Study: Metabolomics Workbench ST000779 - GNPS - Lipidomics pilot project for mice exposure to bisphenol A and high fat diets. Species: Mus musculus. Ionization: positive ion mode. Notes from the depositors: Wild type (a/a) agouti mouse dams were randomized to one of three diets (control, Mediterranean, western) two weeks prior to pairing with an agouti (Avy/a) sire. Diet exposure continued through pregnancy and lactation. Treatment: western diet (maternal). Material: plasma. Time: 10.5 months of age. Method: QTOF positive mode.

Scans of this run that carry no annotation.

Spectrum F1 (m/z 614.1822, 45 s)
No.,mz,I(rel)
1,195.0367,49
2,415.2117,3
3,437.1965,2
4,460.2727,2
5,496.1516,1
6,502.2848,6
7,555.1699,11
8,609.2441,17
9,614.1850,100

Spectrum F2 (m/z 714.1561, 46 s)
No.,mz,I(rel)
1,521.1412,16
2,594.1736,11
3,610.1456,12
4,616.1788,14
5,638.1622,6
6,654.1320,33
7,656.1716,100
8,672.1418,77
9,698.1865,31
10,714.1512,73

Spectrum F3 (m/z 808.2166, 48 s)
No.,mz,I(rel)
1,208.9528,6
2,210.9509,3
3,318.9240,6
4,320.9197,11
5,415.2117,3
6,430.8887,28
7,431.3147,2
8,614.1834,99
9,616.1798,3
10,808.2133,100

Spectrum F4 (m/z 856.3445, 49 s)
No.,mz,I(rel)
1,430.8882,3
2,614.1835,60
3,616.1788,100
4,808.2151,48
5,856.3475,53

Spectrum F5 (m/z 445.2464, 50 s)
No.,mz,I(rel)
1,59.0638,18
2,195.0357,3
3,208.9537,40
4,313.1228,6
5,318.9232,60
6,369.1832,6
7,371.0587,3
8,428.8922,100
9,429.2259,5
10,445.2489,39

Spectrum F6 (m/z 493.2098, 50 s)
No.,mz,I(rel)
1,208.9528,12
2,210.9493,8
3,318.9248,11
4,320.9214,21
5,331.1326,12
6,395.1039,12
7,430.8896,100
8,432.8869,9
9,451.1676,32
10,493.2147,27

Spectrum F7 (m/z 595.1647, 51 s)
No.,mz,I(rel)
1,331.1325,38
2,387.1967,19
3,395.1037,39
4,430.8922,64
5,432.8903,26
6,451.1665,100
7,493.2139,69
8,493.3175,20
9,535.1628,72
10,595.1680,100

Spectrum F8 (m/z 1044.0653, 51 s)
No.,mz,I(rel)
1,595.1663,2
2,614.1844,13
3,616.1799,100
4,1044.0669,33

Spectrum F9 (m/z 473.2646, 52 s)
No.,mz,I(rel)
1,59.0642,45
2,416.2194,1
3,453.1684,20
4,455.1712,7
5,455.2552,1
6,473.2669,100

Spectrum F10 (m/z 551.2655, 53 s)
No.,mz,I(rel)
1,59.0639,4
2,415.2130,20
3,454.1694,2
4,473.2648,17
5,497.3681,3
6,514.1854,5
7,514.3188,100
8,514.3986,6
9,551.2639,30

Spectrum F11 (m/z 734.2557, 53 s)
No.,mz,I(rel)
1,415.2137,3
2,473.2671,3
3,514.3175,13
4,551.2667,9
5,616.1803,100
6,638.1628,3
7,656.1736,7
8,674.2313,24
9,734.2536,6

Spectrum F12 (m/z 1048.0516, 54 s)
No.,mz,I(rel)
1,614.1846,4
2,616.1796,100
3,617.1808,5
4,618.1851,10
5,1046.0608,11
6,1048.0608,21
